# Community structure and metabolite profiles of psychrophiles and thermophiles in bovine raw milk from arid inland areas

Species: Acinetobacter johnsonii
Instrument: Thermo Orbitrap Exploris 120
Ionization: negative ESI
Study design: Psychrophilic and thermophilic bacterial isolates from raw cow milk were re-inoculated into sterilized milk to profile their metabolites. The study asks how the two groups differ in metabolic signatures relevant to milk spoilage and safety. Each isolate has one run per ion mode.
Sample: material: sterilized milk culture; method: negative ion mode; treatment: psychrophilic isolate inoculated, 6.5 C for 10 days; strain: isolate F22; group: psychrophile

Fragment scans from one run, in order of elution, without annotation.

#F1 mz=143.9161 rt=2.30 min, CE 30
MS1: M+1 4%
[61.9212, 6]|[99.9262, 100]|[132.8360, 6]|[143.9165, 25]

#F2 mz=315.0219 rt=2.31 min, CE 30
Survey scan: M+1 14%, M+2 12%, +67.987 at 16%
[58.1752, 86]|[65.7779, 100]|[74.2470, 86]|[82.8568, 91]|[90.1133, 90]|[93.3018, 96]|[294.4651, 79]

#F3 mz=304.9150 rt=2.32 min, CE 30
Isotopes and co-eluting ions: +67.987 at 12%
[52.4626, 24]|[80.3898, 24]|[94.2519, 27]|[98.3004, 28]|[121.4614, 23]|[174.9571, 100]|[183.2030, 21]|[289.6449, 28]

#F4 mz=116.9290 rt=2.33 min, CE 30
[73.0298, 2]|[99.9262, 2]|[116.9290, 100]

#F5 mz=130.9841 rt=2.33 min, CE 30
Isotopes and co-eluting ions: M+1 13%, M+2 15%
[40.9390, 27]|[43.1189, 30]|[43.2938, 30]|[45.6835, 25]|[52.6542, 25]|[102.9894, 100]

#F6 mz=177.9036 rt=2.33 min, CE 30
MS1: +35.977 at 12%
[45.7235, 56]|[154.4171, 53]|[175.4513, 59]|[177.9042, 100]

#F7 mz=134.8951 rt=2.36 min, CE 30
[79.9512, 7]|[96.0251, 8]|[134.8951, 100]

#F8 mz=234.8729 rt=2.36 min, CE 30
[59.9810, 3]|[111.9812, 3]|[234.8729, 100]

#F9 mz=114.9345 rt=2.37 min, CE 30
[40.1716, 9]|[57.6199, 8]|[93.1433, 9]|[102.9892, 12]|[110.8632, 9]|[114.9346, 100]

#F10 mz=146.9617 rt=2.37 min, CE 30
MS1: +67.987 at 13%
[42.1472, 34]|[44.9982, 54]|[55.5883, 38]|[69.5454, 30]|[72.7103, 32]|[78.6005, 34]|[79.8222, 30]|[80.9914, 30]|[109.1770, 30]|[118.9671, 100]|[135.4031, 34]

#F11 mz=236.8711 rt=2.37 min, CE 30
[51.4339, 34]|[56.2331, 35]|[58.8588, 36]|[125.5234, 35]|[148.2831, 36]|[236.8721, 100]

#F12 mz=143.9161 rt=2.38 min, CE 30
[92.0504, 7]|[99.9262, 100]|[143.9162, 20]

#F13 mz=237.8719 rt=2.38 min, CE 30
[177.9150, 15]|[181.1247, 16]|[237.8726, 100]

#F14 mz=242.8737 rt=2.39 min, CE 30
[146.9617, 5]|[174.9561, 8]|[225.1526, 6]|[242.8736, 100]

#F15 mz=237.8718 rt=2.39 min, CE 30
[101.2896, 94]|[125.2281, 94]|[125.8264, 86]|[125.9478, 100]|[157.4988, 95]|[190.2215, 84]|[192.8178, 90]

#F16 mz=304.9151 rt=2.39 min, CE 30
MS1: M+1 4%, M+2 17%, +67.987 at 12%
[81.3065, 15]|[93.5114, 16]|[135.2673, 17]|[143.2777, 18]|[146.9618, 34]|[149.2090, 18]|[174.9564, 100]|[204.6463, 15]

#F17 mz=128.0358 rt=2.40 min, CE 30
[95.4967, 27]|[128.0362, 100]

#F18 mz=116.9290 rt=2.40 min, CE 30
[73.0298, 2]|[99.9262, 2]|[116.9290, 100]

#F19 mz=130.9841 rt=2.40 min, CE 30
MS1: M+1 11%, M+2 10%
[46.8871, 54]|[51.9261, 49]|[52.6388, 50]|[102.9894, 100]

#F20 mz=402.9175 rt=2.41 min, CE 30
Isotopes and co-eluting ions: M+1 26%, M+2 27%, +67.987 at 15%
[70.4493, 44]|[72.2361, 40]|[102.7180, 45]|[111.7073, 39]|[158.9789, 81]|[168.4924, 44]|[174.9565, 100]|[218.8171, 47]

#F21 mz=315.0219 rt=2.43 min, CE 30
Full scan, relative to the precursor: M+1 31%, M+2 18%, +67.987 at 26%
[149.1281, 97]|[213.1839, 100]|[249.0014, 88]|[281.1645, 87]

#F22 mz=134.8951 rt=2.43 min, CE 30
[62.9096, 7]|[89.6020, 6]|[116.4595, 7]|[134.8952, 100]

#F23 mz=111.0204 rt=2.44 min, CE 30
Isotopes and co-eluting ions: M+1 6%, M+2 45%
[41.9987, 45]|[47.7229, 19]|[65.7187, 16]|[78.1701, 17]|[111.0208, 100]

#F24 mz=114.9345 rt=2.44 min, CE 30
[65.0610, 9]|[86.9938, 11]|[102.9891, 13]|[114.9345, 100]

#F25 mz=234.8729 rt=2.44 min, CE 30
[52.3857, 21]|[56.8813, 23]|[57.5427, 20]|[57.5463, 23]|[71.3995, 20]|[75.2337, 22]|[117.5078, 18]|[188.6246, 20]|[234.8730, 100]

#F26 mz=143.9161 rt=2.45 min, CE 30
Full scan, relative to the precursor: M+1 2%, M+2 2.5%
[43.7902, 6]|[99.1903, 6]|[99.9262, 100]|[107.5950, 6]|[123.2571, 6]|[130.6492, 6]|[143.9164, 26]

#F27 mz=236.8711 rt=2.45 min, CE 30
[50.5103, 32]|[61.3946, 31]|[96.7622, 33]|[102.3144, 38]|[159.2687, 31]|[236.8719, 100]

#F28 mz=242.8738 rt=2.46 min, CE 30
[56.8238, 20]|[70.2392, 22]|[87.7367, 24]|[88.8621, 24]|[176.5865, 22]|[242.8730, 100]

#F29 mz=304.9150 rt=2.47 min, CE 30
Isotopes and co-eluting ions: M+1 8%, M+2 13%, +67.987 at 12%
[65.5317, 13]|[66.4422, 13]|[68.5323, 15]|[146.9620, 26]|[174.9569, 100]

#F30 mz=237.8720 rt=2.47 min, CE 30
[68.4217, 20]|[177.9852, 21]|[237.8722, 100]

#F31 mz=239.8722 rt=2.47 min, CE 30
[109.0829, 30]|[225.2756, 33]|[239.8723, 100]

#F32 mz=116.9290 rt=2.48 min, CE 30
[73.0298, 2]|[99.9261, 2]|[116.9290, 100]

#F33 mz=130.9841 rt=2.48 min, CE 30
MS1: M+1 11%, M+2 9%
[42.8272, 28]|[44.9986, 31]|[66.6187, 34]|[85.7413, 29]|[102.9894, 100]

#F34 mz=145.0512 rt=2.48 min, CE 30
[41.0700, 90]|[53.5284, 83]|[100.9264, 100]|[115.6181, 73]|[145.0526, 82]

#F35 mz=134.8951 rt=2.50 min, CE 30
[42.9984, 7]|[111.0986, 7]|[134.8951, 100]

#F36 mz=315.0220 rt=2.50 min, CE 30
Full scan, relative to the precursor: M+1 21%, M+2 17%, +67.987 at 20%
[52.2838, 90]|[60.8316, 97]|[114.5717, 91]|[159.2714, 83]|[160.1226, 87]|[219.4942, 100]|[281.5738, 94]

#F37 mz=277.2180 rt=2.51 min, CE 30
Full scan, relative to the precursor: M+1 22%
[56.9736, 51]|[57.2115, 52]|[71.7468, 43]|[72.5403, 55]|[75.9709, 50]|[77.5415, 44]|[80.2826, 54]|[92.3818, 54]|[277.2162, 100]

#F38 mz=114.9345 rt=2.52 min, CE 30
[78.4957, 8]|[84.1124, 7]|[93.3011, 8]|[114.9346, 100]

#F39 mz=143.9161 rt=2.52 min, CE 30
[58.9817, 6]|[93.0956, 7]|[99.9261, 100]|[143.9162, 28]

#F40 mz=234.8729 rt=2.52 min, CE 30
[71.3985, 20]|[73.5259, 18]|[167.9300, 20]|[234.8737, 100]

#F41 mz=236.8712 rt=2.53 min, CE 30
[100.9050, 44]|[132.6749, 44]|[177.7293, 43]|[236.8723, 100]

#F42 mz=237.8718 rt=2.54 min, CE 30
[69.7946, 15]|[97.2889, 16]|[107.7522, 19]|[140.9210, 16]|[237.8703, 100]

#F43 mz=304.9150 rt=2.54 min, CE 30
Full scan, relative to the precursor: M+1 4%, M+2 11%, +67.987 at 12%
[51.0393, 23]|[100.9461, 21]|[146.9616, 44]|[148.1313, 22]|[168.0068, 22]|[174.9568, 100]

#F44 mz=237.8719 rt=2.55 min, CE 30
[71.9860, 90]|[76.5996, 84]|[102.8236, 95]|[130.6919, 100]|[139.0388, 86]|[146.2366, 96]|[182.9361, 81]

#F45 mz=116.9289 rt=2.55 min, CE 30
[73.0298, 2]|[99.9262, 2]|[116.9290, 100]

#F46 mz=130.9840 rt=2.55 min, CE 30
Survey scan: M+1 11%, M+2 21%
[70.0993, 36]|[102.9894, 100]|[120.9456, 40]

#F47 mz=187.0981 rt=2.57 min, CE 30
[125.0975, 100]|[143.0717, 79]|[165.0738, 61]|[187.0964, 68]

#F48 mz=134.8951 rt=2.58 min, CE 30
[46.0505, 8]|[111.0745, 8]|[134.8952, 100]

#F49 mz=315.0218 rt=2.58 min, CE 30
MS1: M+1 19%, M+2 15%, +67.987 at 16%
[66.5647, 88]|[93.6867, 100]|[98.0177, 97]|[213.2857, 73]|[236.4321, 80]

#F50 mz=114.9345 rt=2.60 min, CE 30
[44.9985, 12]|[54.6401, 8]|[73.3129, 6]|[80.6017, 7]|[102.9895, 10]|[114.9346, 100]

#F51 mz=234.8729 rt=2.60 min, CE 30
[55.0404, 18]|[79.3649, 21]|[81.1314, 17]|[81.5154, 19]|[103.6906, 17]|[234.8727, 100]

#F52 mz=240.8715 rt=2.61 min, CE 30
[158.8598, 2]|[240.8715, 100]

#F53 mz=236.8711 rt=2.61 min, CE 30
[63.7368, 30]|[81.7437, 29]|[99.7601, 32]|[126.0664, 40]|[133.3987, 34]|[195.9771, 31]|[236.8723, 100]

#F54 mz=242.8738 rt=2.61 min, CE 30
[52.0098, 24]|[62.1193, 23]|[71.7447, 24]|[77.2303, 23]|[115.5434, 25]|[141.3079, 25]|[195.2776, 30]|[242.8727, 100]

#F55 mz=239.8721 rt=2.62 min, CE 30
[115.9772, 25]|[209.8649, 28]|[239.8731, 100]

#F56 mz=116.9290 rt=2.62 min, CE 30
[73.0299, 2]|[99.9261, 2]|[116.9290, 100]

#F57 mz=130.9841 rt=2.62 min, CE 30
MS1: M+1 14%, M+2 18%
[56.9418, 36]|[85.0295, 50]|[102.9894, 100]

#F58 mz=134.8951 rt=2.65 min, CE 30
[59.9830, 9]|[69.0095, 8]|[123.1044, 9]|[134.8953, 100]

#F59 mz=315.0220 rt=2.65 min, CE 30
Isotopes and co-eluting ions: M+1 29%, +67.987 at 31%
[58.9900, 67]|[61.9973, 61]|[72.0905, 57]|[73.9773, 60]|[82.8703, 56]|[84.8695, 56]|[89.1169, 63]|[96.0822, 58]|[132.1684, 55]|[133.8352, 62]|[191.8767, 55]|[206.9058, 59]|[207.2630, 72]|[207.9153, 60]|[215.1078, 70]|[221.1510, 56]|[235.1394, 100]|[256.1452, 57]

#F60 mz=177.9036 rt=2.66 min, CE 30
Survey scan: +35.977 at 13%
[57.4817, 62]|[72.1491, 64]|[78.0987, 68]|[130.2834, 59]|[136.8135, 69]|[152.3444, 70]|[177.9042, 100]

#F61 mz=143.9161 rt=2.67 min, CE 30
[65.9757, 7]|[97.8864, 7]|[99.9261, 100]|[143.9162, 25]

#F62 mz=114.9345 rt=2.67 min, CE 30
[57.9659, 7]|[86.9940, 8]|[102.9892, 12]|[114.9346, 100]

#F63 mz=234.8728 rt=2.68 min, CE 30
[181.0669, 21]|[182.0213, 22]|[215.2514, 24]|[234.8734, 100]

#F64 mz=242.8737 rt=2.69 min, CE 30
[50.6420, 25]|[51.6805, 23]|[74.2310, 28]|[76.3030, 31]|[84.2336, 29]|[85.3710, 27]|[121.0623, 25]|[159.1455, 27]|[242.8742, 100]

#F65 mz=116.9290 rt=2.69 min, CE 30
[73.0298, 2]|[99.9261, 2]|[116.9289, 100]

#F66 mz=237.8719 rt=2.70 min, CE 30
[196.9760, 15]|[237.8724, 100]

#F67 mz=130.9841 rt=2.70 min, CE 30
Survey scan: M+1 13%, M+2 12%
[61.9971, 29]|[102.9896, 100]|[126.7472, 37]

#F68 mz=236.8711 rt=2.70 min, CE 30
[55.7179, 37]|[65.0687, 36]|[81.2852, 38]|[120.5792, 38]|[167.4862, 42]|[236.8722, 100]

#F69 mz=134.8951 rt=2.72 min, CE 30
[46.4093, 8]|[50.3539, 8]|[51.4542, 7]|[61.0606, 7]|[65.5342, 7]|[103.7110, 7]|[106.4747, 9]|[134.8951, 100]

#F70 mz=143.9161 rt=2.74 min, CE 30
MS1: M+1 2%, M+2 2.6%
[49.3063, 5]|[58.6349, 7]|[63.5009, 5]|[90.1218, 6]|[99.9261, 100]|[143.9167, 21]

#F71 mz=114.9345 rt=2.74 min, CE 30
[46.9901, 8]|[47.1136, 9]|[63.4109, 8]|[67.8684, 8]|[73.2218, 8]|[114.9345, 100]

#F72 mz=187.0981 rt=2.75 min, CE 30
[121.9398, 71]|[124.0226, 62]|[125.0982, 100]|[187.0965, 92]

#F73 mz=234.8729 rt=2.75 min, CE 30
[50.1465, 18]|[51.1704, 20]|[64.5542, 22]|[69.4583, 21]|[70.6908, 20]|[83.5610, 20]|[166.5142, 21]|[234.8731, 100]

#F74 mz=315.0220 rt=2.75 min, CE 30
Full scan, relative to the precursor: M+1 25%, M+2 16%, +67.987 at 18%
[82.1310, 81]|[88.3188, 81]|[97.3064, 86]|[130.3175, 100]|[225.9942, 92]|[252.4044, 91]
